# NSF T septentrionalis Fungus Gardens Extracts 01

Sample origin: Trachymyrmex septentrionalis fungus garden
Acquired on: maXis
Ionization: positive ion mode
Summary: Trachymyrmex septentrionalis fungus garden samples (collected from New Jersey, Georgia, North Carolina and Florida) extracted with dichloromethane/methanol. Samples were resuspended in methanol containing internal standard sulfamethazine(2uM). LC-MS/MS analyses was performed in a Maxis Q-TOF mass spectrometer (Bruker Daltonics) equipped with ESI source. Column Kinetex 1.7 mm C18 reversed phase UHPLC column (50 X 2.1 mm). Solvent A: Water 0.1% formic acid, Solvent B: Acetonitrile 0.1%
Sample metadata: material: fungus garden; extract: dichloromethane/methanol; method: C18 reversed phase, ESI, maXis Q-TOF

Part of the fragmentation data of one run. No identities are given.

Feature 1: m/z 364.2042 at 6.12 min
173.099; 3 | 185.131; 2 | 208.003; 3 | 208.096; 3 | 211.137; 3
215.082; 5 | 229.102; 4 | 230.095; 17 | 232.087; 3 | 232.103; 3
237.168; 3 | 242.106; 3 | 243.109; 3 | 244.110; 12 | 245.110; 4
256.110; 4 | 261.126; 3 | 272.143; 17 | 273.149; 3 | 277.221; 5
286.146; 3 | 297.099; 3 | 303.156; 4 | 318.173; 3 | 346.284; 4
362.184; 33 | 362.278; 3 | 364.202; 100

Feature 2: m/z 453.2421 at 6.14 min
181.081; 4 | 189.161; 7 | 213.162; 8 | 226.162; 4 | 234.230; 4
249.120; 3 | 250.148; 4 | 268.143; 4 | 273.221; 4 | 277.190; 5
285.182; 7 | 307.117; 10 | 311.197; 4 | 313.218; 4 | 323.110; 11
333.253; 4 | 339.140; 39 | 342.247; 4 | 362.216; 4 | 391.345; 4
393.284; 5 | 407.319; 4 | 421.212; 4 | 424.206; 3 | 437.339; 5
439.348; 4 | 451.268; 4 | 453.242; 100

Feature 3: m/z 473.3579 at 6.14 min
185.130; 36 | 191.111; 18 | 191.182; 30 | 199.142; 18 | 201.167; 35
202.166; 16 | 215.177; 22 | 229.159; 23 | 253.197; 19 | 257.110; 19
266.246; 24 | 271.240; 18 | 283.208; 18 | 307.238; 18 | 315.169; 17
315.231; 20 | 393.312; 27 | 409.341; 25 | 411.325; 16 | 419.324; 47
421.293; 19 | 437.334; 100 | 438.345; 21 | 453.336; 49 | 455.351; 28
470.279; 18 | 471.342; 80 | 473.361; 30

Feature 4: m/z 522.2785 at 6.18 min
245.230; 4 | 263.231; 5 | 337.272; 100 | 338.272; 32 | 350.268; 11
351.293; 5 | 425.182; 6 | 443.344; 7

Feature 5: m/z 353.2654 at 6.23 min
171.125; 10 | 173.131; 10 | 185.127; 15 | 199.146; 18 | 202.101; 16
211.152; 13 | 212.151; 18 | 217.127; 10 | 219.142; 12 | 233.190; 10
237.018; 10 | 241.190; 10 | 254.150; 10 | 255.210; 100 | 256.215; 38
257.243; 10 | 269.214; 13 | 273.220; 66 | 287.000; 11 | 292.177; 12
301.210; 23 | 304.230; 12 | 310.169; 11 | 315.123; 10 | 315.164; 17
333.173; 19 | 337.162; 12 | 350.288; 14

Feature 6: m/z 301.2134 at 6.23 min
171.132; 6 | 176.153; 6 | 182.101; 6 | 183.075; 8 | 185.129; 23
188.092; 8 | 197.137; 9 | 198.141; 9 | 199.147; 29 | 199.965; 14
203.107; 6 | 208.129; 6 | 209.134; 6 | 211.147; 10 | 212.156; 10
213.126; 19 | 213.161; 13 | 217.127; 12 | 223.047; 10 | 243.134; 6
248.051; 9 | 252.263; 6 | 253.190; 11 | 255.209; 100 | 256.213; 39
260.146; 8 | 285.150; 6 | 299.089; 8

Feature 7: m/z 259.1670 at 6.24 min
167.096; 20 | 180.077; 13 | 183.111; 23 | 185.137; 24 | 199.142; 19
212.150; 16 | 215.101; 20 | 217.086; 100 | 219.136; 23 | 221.135; 12
229.051; 25 | 230.098; 19 | 231.100; 28 | 232.116; 20 | 233.098; 39
241.195; 25 | 244.065; 11 | 245.082; 11

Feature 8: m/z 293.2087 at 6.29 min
173.133; 5 | 185.094; 6 | 187.033; 5 | 187.138; 4 | 194.857; 2
195.026; 6 | 202.081; 4 | 209.111; 4 | 213.995; 4 | 216.089; 11
224.140; 4 | 232.122; 4 | 235.163; 6 | 236.144; 5 | 237.080; 2
239.172; 6 | 241.113; 5 | 247.139; 3 | 248.177; 5 | 250.163; 3
263.104; 3 | 274.250; 4 | 277.229; 2 | 278.112; 5 | 281.074; 5
291.294; 4 | 293.209; 100

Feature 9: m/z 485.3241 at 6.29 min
175.085; 10 | 185.137; 12 | 190.108; 8 | 191.141; 9 | 194.165; 8
199.145; 14 | 211.141; 8 | 217.169; 8 | 221.167; 8 | 235.167; 11
236.148; 13 | 241.147; 8 | 253.190; 10 | 261.170; 9 | 290.189; 9
292.084; 8 | 378.762; 9 | 394.271; 9 | 437.302; 9 | 450.311; 10
451.279; 12 | 451.314; 8 | 467.310; 21 | 468.319; 14 | 482.226; 8
482.342; 10 | 483.203; 15 | 485.321; 100

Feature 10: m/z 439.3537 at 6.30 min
177.161; 4 | 189.164; 40 | 190.167; 6 | 191.181; 40 | 192.182; 17
202.166; 5 | 203.178; 100 | 204.180; 8 | 205.196; 17 | 213.162; 5
215.177; 4 | 217.195; 10 | 221.191; 9 | 227.182; 6 | 231.173; 7
231.210; 4 | 235.167; 6 | 247.166; 4 | 249.186; 10 | 393.350; 7
437.287; 8

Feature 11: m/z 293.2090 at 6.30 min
168.094; 3 | 179.142; 9 | 190.116; 4 | 193.120; 5 | 207.171; 5
212.045; 4 | 213.162; 3 | 215.090; 9 | 215.180; 3 | 216.088; 11
216.183; 5 | 219.077; 4 | 226.086; 6 | 231.210; 5 | 237.149; 5
240.100; 5 | 243.205; 7 | 248.100; 5 | 251.134; 7 | 268.989; 4
269.151; 6 | 273.318; 5 | 293.208; 100

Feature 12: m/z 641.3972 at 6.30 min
174.101; 2 | 185.042; 4 | 237.018; 2 | 300.769; 2 | 306.113; 2
306.205; 2 | 307.152; 2 | 313.183; 2 | 315.206; 3 | 316.204; 2
319.132; 2 | 330.222; 2 | 331.144; 2 | 333.223; 2 | 335.220; 4
338.283; 2 | 345.209; 2 | 371.200; 2 | 394.370; 2 | 399.238; 2
471.153; 2 | 474.195; 2 | 479.349; 7 | 529.333; 2 | 621.258; 2
639.336; 2 | 639.411; 11 | 641.395; 100

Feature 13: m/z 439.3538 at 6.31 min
175.150; 9 | 177.097; 5 | 177.161; 4 | 181.119; 5 | 189.161; 33
190.163; 4 | 191.178; 37 | 201.161; 8 | 203.179; 100 | 204.182; 12
205.196; 15 | 206.193; 4 | 215.176; 4 | 217.194; 15 | 231.139; 4
235.166; 5 | 249.184; 10 | 393.348; 5 | 439.355; 5

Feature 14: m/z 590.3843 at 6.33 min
184.072; 21 | 185.130; 19 | 187.102; 29 | 191.144; 18 | 195.100; 17
207.134; 31 | 226.237; 16 | 237.088; 18 | 257.227; 20 | 271.227; 19
275.160; 17 | 277.145; 25 | 277.167; 23 | 280.147; 20 | 289.085; 17
289.159; 17 | 295.201; 16 | 315.189; 21 | 316.198; 32 | 363.126; 16
374.298; 24 | 385.238; 19 | 387.211; 18 | 392.313; 41 | 410.323; 100
429.340; 19 | 446.358; 18 | 562.305; 21

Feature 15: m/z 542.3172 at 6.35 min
171.071; 8 | 181.030; 8 | 187.154; 7 | 195.113; 9 | 200.167; 10
201.131; 8 | 213.165; 7 | 220.098; 6 | 236.152; 7 | 243.139; 8
256.041; 7 | 271.194; 7 | 287.200; 7 | 315.186; 9 | 337.278; 19
353.154; 7 | 376.299; 10 | 411.229; 8 | 430.111; 7 | 479.256; 9
483.242; 100 | 484.246; 29 | 485.254; 8 | 498.370; 10 | 502.307; 7
509.309; 11 | 539.366; 11 | 540.369; 8

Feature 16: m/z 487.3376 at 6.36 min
175.146; 37 | 185.131; 26 | 187.148; 100 | 189.164; 60 | 191.151; 30
191.179; 18 | 192.147; 17 | 193.124; 24 | 200.151; 16 | 201.165; 65
203.140; 30 | 205.155; 30 | 211.145; 22 | 217.159; 30 | 229.159; 17
233.149; 19 | 235.168; 37 | 241.196; 17 | 259.168; 20 | 297.108; 17
353.244; 16 | 354.258; 19 | 405.313; 51 | 406.318; 25 | 407.312; 17
423.319; 71 | 451.318; 19 | 485.321; 20

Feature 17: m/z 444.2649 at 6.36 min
362.187; 100 | 363.189; 20 | 364.193; 5 | 444.264; 17

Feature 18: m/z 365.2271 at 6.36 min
175.142; 45 | 177.091; 41 | 191.109; 49 | 199.143; 40 | 209.111; 40
215.175; 51 | 225.010; 39 | 229.095; 41 | 233.097; 58 | 242.112; 49
243.213; 46 | 244.118; 46 | 245.115; 43 | 245.158; 48 | 246.121; 41
253.194; 74 | 263.163; 40 | 267.207; 43 | 271.197; 88 | 278.057; 46
279.193; 45 | 280.209; 40 | 282.221; 100 | 286.156; 67 | 300.207; 41
306.091; 54 | 340.201; 56 | 341.166; 46

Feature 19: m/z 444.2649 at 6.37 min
203.175; 5 | 227.178; 5 | 244.109; 6 | 362.188; 100 | 363.193; 23
364.196; 5 | 444.265; 13

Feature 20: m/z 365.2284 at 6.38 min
170.109; 7 | 181.110; 5 | 183.113; 15 | 191.111; 9 | 197.134; 30
198.134; 20 | 199.143; 8 | 205.123; 6 | 211.149; 28 | 212.155; 8
213.165; 7 | 215.141; 6 | 219.139; 11 | 221.130; 8 | 224.151; 9
225.164; 15 | 243.139; 19 | 244.116; 14 | 245.118; 9 | 253.193; 100
254.196; 19 | 256.214; 6 | 259.111; 5 | 271.205; 32 | 272.208; 13
299.198; 37 | 348.139; 5 | 362.188; 6

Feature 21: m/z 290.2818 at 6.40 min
167.085; 6 | 175.101; 13 | 187.064; 14 | 187.113; 10 | 192.091; 12
197.050; 12 | 198.221; 100 | 199.222; 18 | 200.233; 6 | 201.889; 7
204.091; 8 | 206.013; 10 | 215.101; 10 | 217.096; 12 | 218.133; 6
219.063; 9 | 219.171; 9 | 240.097; 15 | 246.131; 7 | 248.107; 12
249.177; 9 | 250.158; 15 | 251.187; 8 | 255.217; 9 | 266.165; 9
273.213; 6 | 274.177; 7 | 290.282; 51

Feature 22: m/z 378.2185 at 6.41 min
228.092; 6 | 230.096; 10 | 243.103; 4 | 244.112; 24 | 245.117; 9
246.122; 6 | 260.139; 3 | 272.145; 7 | 277.110; 3 | 286.158; 13
376.204; 57 | 378.218; 100

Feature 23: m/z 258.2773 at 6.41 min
166.087; 5 | 167.088; 10 | 177.074; 11 | 202.078; 7 | 213.155; 6
228.088; 4 | 240.265; 52 | 241.109; 8 | 241.275; 6 | 258.276; 100

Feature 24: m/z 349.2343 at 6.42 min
179.184; 39 | 180.151; 34 | 182.108; 32 | 187.057; 26 | 187.152; 45
196.167; 26 | 203.073; 27 | 207.075; 26 | 211.054; 27 | 211.156; 26
215.083; 27 | 238.165; 35 | 245.113; 34 | 248.072; 30 | 249.110; 50
253.193; 50 | 254.193; 43 | 257.113; 47 | 271.025; 27 | 271.111; 38
271.201; 100 | 272.137; 53 | 299.194; 42 | 305.056; 28 | 309.152; 29
309.226; 28 | 316.248; 26 | 335.160; 46

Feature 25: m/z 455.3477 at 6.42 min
171.114; 30 | 175.144; 32 | 187.143; 38 | 193.124; 31 | 197.129; 29
200.145; 39 | 201.160; 100 | 207.173; 44 | 209.103; 24 | 211.077; 25
213.158; 36 | 215.177; 54 | 217.161; 31 | 229.190; 37 | 241.193; 41
255.208; 26 | 261.179; 31 | 269.224; 27 | 286.185; 31 | 303.229; 30
342.257; 24 | 353.256; 47 | 357.125; 25 | 381.278; 23 | 409.344; 45
419.295; 27 | 437.331; 63 | 455.353; 24

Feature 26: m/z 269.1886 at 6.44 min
169.098; 36 | 169.989; 47 | 171.128; 42 | 174.124; 54 | 175.115; 36
178.165; 54 | 184.084; 36 | 185.127; 35 | 186.123; 56 | 197.134; 44
206.104; 51 | 207.179; 15 | 210.134; 100 | 211.141; 36 | 213.123; 48
215.066; 34 | 221.078; 31 | 225.165; 54 | 226.171; 44 | 237.041; 47
237.157; 36 | 249.975; 52 | 250.049; 36 | 252.041; 34

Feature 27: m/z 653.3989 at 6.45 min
187.141; 16 | 189.124; 17 | 199.145; 24 | 201.128; 15 | 201.158; 16
203.179; 20 | 205.162; 31 | 217.157; 35 | 239.235; 35 | 251.186; 18
257.247; 16 | 302.307; 16 | 305.228; 16 | 309.181; 31 | 313.270; 60
335.222; 16 | 339.189; 18 | 345.183; 20 | 371.217; 41 | 372.222; 20
397.304; 35 | 437.334; 29 | 439.348; 16 | 455.357; 27 | 469.333; 21
473.360; 100 | 474.365; 20 | 651.420; 16

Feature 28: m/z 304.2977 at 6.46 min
212.236; 100 | 213.239; 21 | 220.169; 7 | 302.245; 15 | 304.298; 70

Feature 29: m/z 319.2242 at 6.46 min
171.115; 20 | 181.119; 21 | 184.222; 16 | 185.127; 16 | 187.142; 17
199.145; 42 | 200.145; 26 | 203.142; 13 | 217.157; 26 | 227.186; 18
229.197; 16 | 231.210; 13 | 238.134; 15 | 246.230; 18 | 253.191; 34
255.211; 100 | 256.209; 25 | 257.224; 14 | 271.202; 20 | 272.202; 17
273.225; 69 | 274.161; 14 | 274.228; 39 | 289.113; 31 | 301.205; 23
303.014; 17 | 317.222; 19 | 319.222; 22

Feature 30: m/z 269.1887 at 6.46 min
167.996; 28 | 169.000; 56 | 179.087; 30 | 181.103; 100 | 182.104; 62
183.110; 35 | 184.993; 38 | 187.101; 13 | 189.029; 68 | 196.121; 33
197.133; 16 | 198.143; 25 | 210.150; 57 | 211.146; 35 | 225.167; 36
227.145; 29 | 227.169; 45 | 228.112; 15 | 249.048; 32 | 250.152; 23
251.177; 33 | 256.137; 35 | 269.187; 50

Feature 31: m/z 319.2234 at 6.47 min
165.142; 19 | 175.143; 17 | 181.121; 17 | 191.155; 19 | 193.104; 17
193.158; 17 | 197.128; 25 | 199.146; 33 | 204.151; 19 | 213.158; 35
217.159; 33 | 218.121; 26 | 226.170; 17 | 228.153; 18 | 229.190; 24
231.208; 26 | 245.234; 25 | 251.112; 20 | 253.199; 20 | 255.209; 100
256.216; 69 | 271.206; 27 | 273.214; 47 | 301.085; 18 | 301.223; 18
302.220; 20 | 317.212; 90 | 319.224; 96

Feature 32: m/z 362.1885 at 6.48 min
217.090; 2 | 218.093; 1 | 230.093; 1 | 231.102; 1 | 232.111; 2
233.115; 1 | 244.111; 7 | 245.118; 3 | 246.128; 5 | 247.128; 1
270.126; 1 | 271.135; 1 | 362.187; 100

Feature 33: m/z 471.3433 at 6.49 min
175.144; 33 | 187.147; 44 | 189.161; 100 | 190.171; 25 | 191.180; 39
199.156; 31 | 201.162; 77 | 203.174; 29 | 211.130; 32 | 211.148; 24
212.183; 23 | 213.167; 33 | 215.179; 40 | 219.175; 26 | 223.147; 32
231.180; 22 | 236.151; 42 | 251.168; 40 | 266.099; 25 | 353.277; 60
407.343; 34 | 425.335; 68 | 437.345; 27 | 453.358; 30 | 454.344; 31
455.353; 23 | 469.323; 33 | 471.347; 55

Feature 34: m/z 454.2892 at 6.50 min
175.148; 9 | 189.168; 15 | 193.123; 11 | 196.064; 8 | 198.053; 7
201.161; 23 | 203.141; 9 | 211.142; 8 | 213.161; 13 | 215.178; 14
223.107; 11 | 231.113; 8 | 237.120; 10 | 241.123; 7 | 257.249; 7
271.202; 8 | 282.275; 10 | 287.101; 7 | 295.242; 8 | 313.272; 100
314.270; 17 | 315.154; 11 | 315.189; 9 | 391.332; 9 | 435.327; 8
437.338; 8 | 439.306; 9 | 452.301; 8

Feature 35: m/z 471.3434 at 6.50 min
175.152; 35 | 185.130; 37 | 187.147; 64 | 189.163; 78 | 197.133; 29
199.144; 41 | 201.160; 28 | 203.176; 75 | 213.161; 48 | 215.178; 25
223.147; 31 | 227.174; 44 | 231.175; 49 | 233.148; 25 | 236.152; 25
237.159; 32 | 259.163; 26 | 271.202; 65 | 285.220; 27 | 297.184; 27
335.273; 33 | 343.264; 25 | 353.282; 29 | 435.319; 69 | 437.335; 31
451.311; 24 | 456.312; 27 | 469.328; 100

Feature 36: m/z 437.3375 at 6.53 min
185.130; 41 | 187.147; 64 | 189.159; 30 | 201.161; 62 | 203.140; 22
203.181; 38 | 213.163; 20 | 221.195; 23 | 225.163; 18 | 227.178; 28
229.192; 42 | 239.175; 34 | 241.196; 26 | 253.191; 36 | 255.211; 35
285.180; 24 | 299.197; 22 | 321.262; 31 | 327.225; 20 | 335.184; 22
353.207; 21 | 353.241; 20 | 364.306; 37 | 391.336; 100 | 392.334; 18
393.340; 18 | 419.351; 18 | 437.343; 43

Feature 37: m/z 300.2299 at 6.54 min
167.090; 16 | 173.129; 44 | 181.109; 14 | 184.119; 18 | 185.131; 63
195.124; 25 | 197.131; 19 | 199.145; 33 | 200.147; 24 | 201.163; 19
206.112; 18 | 211.148; 22 | 213.160; 29 | 219.138; 14 | 223.150; 17
236.034; 14 | 240.229; 15 | 241.149; 14 | 241.195; 17 | 245.159; 25
253.189; 20 | 255.209; 100 | 256.213; 22 | 266.115; 15 | 271.082; 16
274.008; 14 | 283.282; 24 | 300.225; 98

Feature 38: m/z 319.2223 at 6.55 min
173.128; 14 | 175.151; 28 | 185.131; 12 | 187.144; 16 | 189.126; 11
193.103; 11 | 195.030; 11 | 206.198; 11 | 211.147; 11 | 213.161; 23
214.177; 12 | 215.141; 11 | 220.132; 11 | 224.161; 12 | 243.207; 29
245.224; 66 | 247.146; 13 | 255.209; 100 | 256.210; 19 | 260.988; 12
271.203; 47 | 272.215; 22 | 273.219; 86 | 273.275; 11 | 275.166; 18
289.089; 11 | 315.111; 12 | 317.186; 19

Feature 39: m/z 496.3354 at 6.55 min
184.073; 100 | 185.076; 10 | 236.145; 5 | 313.270; 9 | 478.323; 7
496.340; 7

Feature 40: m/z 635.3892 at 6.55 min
279.228; 11 | 319.076; 16 | 319.222; 100 | 320.080; 6 | 320.226; 17
341.205; 17 | 437.333; 5

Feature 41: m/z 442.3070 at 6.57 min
265.157; 100 | 266.160; 21 | 343.202; 57 | 344.207; 14 | 362.186; 6

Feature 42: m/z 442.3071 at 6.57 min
265.157; 100 | 266.161; 20 | 343.203; 57 | 344.206; 17 | 362.189; 5

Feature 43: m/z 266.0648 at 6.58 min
166.987; 11 | 167.991; 100 | 168.070; 8 | 169.000; 12 | 169.991; 18
204.097; 5 | 205.087; 4 | 205.124; 6 | 217.014; 8 | 221.119; 7
224.090; 7 | 241.152; 8 | 248.055; 5 | 250.150; 6 | 257.104; 5
266.066; 58

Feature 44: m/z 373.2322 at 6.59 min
177.084; 6 | 189.125; 5 | 193.025; 8 | 199.143; 6 | 204.077; 5
248.170; 6 | 253.170; 8 | 258.071; 5 | 273.226; 5 | 303.231; 7
309.157; 5 | 317.175; 7 | 318.177; 7 | 326.128; 5 | 331.130; 5
335.187; 100 | 336.191; 16 | 337.203; 6 | 337.390; 5 | 338.217; 5
340.242; 7 | 343.117; 6 | 343.173; 6 | 353.200; 63 | 354.196; 5
359.209; 8 | 371.232; 11 | 373.233; 39

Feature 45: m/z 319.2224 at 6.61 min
171.116; 11 | 173.122; 6 | 179.145; 7 | 185.130; 14 | 187.147; 7
189.128; 7 | 191.142; 10 | 198.141; 6 | 199.148; 9 | 201.164; 7
213.164; 20 | 217.118; 10 | 217.157; 34 | 218.125; 6 | 218.164; 6
229.195; 8 | 230.192; 6 | 231.207; 8 | 245.224; 9 | 246.223; 8
255.210; 100 | 256.219; 8 | 257.229; 12 | 273.221; 26 | 274.229; 8
301.213; 19 | 317.193; 7 | 319.224; 49

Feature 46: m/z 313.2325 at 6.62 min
186.040; 11 | 193.110; 11 | 195.139; 11 | 197.098; 14 | 208.133; 10
211.098; 14 | 213.164; 15 | 218.129; 11 | 222.085; 11 | 224.118; 11
225.190; 13 | 226.098; 12 | 233.136; 10 | 237.262; 14 | 239.172; 12
241.188; 12 | 243.119; 14 | 247.199; 11 | 251.168; 9 | 255.098; 18
267.171; 11 | 268.092; 13 | 268.124; 12 | 274.219; 21 | 281.136; 10
296.054; 10 | 297.060; 11 | 313.233; 100

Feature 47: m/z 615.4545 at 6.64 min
194.112; 4 | 291.185; 4 | 301.212; 13 | 317.200; 4 | 319.221; 100
319.287; 5 | 320.226; 16 | 329.165; 4 | 329.198; 5 | 335.189; 7
355.226; 5 | 421.200; 5 | 613.372; 6

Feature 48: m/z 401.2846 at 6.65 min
174.126; 6 | 178.128; 6 | 186.046; 5 | 187.072; 5 | 196.088; 5
203.083; 7 | 206.203; 9 | 210.132; 5 | 215.097; 5 | 225.162; 7
227.044; 16 | 231.112; 6 | 235.140; 5 | 246.161; 7 | 249.049; 5
257.226; 6 | 259.107; 7 | 279.231; 6 | 280.261; 5 | 281.128; 5
285.190; 6 | 303.246; 6 | 320.231; 5 | 344.130; 8 | 368.199; 5
383.347; 5 | 399.394; 6 | 401.283; 100

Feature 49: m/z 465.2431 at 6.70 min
177.095; 2 | 182.062; 2 | 201.140; 2 | 209.097; 4 | 212.162; 3
217.159; 2 | 245.159; 2 | 248.117; 3 | 255.174; 3 | 289.194; 3
291.201; 2 | 295.171; 2 | 296.153; 2 | 299.196; 2 | 319.245; 2
332.294; 2 | 337.176; 2 | 339.018; 2 | 347.246; 2 | 348.194; 2
349.182; 2 | 362.244; 2 | 384.178; 2 | 385.294; 11 | 404.222; 2
407.774; 2 | 413.322; 3 | 465.244; 100

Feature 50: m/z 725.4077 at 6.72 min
175.111; 1 | 184.070; 1 | 199.145; 1 | 209.114; 1 | 214.102; 1
222.152; 1 | 231.062; 1 | 236.159; 1 | 269.160; 1 | 293.048; 1
313.273; 1 | 315.152; 1 | 318.191; 1 | 349.239; 1 | 351.208; 1
373.234; 17 | 374.236; 4 | 406.152; 1 | 406.264; 1 | 407.282; 1
409.201; 1 | 434.313; 1 | 453.358; 1 | 531.196; 1 | 673.450; 1
680.513; 1 | 723.400; 1 | 725.407; 100

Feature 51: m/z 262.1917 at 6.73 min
179.108; 4 | 191.108; 66 | 192.112; 13 | 206.130; 32 | 207.138; 100
208.139; 11 | 247.169; 38 | 248.171; 14
